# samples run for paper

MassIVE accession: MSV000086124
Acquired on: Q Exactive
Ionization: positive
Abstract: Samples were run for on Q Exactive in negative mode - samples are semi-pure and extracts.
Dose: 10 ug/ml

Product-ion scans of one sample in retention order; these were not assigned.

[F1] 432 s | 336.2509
m/z	rel_int
336.251	100
194.115	16
180.100	10
80.948	10
64.978	7
208.132	5
265.046	4
237.038	3
170.863	3
76.053	3

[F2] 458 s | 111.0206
m/z	rel_int
88.005	100
97.010	61
106.015	4
93.070	4
55.055	3
78.999	3
70.066	2
69.070	2

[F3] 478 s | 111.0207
m/z	rel_int
88.005	100
97.010	59
78.999	3
106.015	3
70.066	2

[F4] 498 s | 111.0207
m/z	rel_int
88.005	100
97.010	63
70.066	4
106.016	3
93.071	2
98.962	2

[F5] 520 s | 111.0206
m/z	rel_int
88.005	100
97.010	69
106.015	5
70.066	5
79.000	3
57.936	3
98.962	2
93.070	2

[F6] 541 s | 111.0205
m/z	rel_int
88.005	100
97.010	57
70.066	12
106.015	6
83.061	3
93.070	3
70.041	3
57.936	2

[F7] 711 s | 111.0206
m/z	rel_int
88.005	100
97.010	54
106.015	3
98.962	3
87.005	3

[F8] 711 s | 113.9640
m/z	rel_int
72.938	100
113.964	12
90.948	12
91.002	2
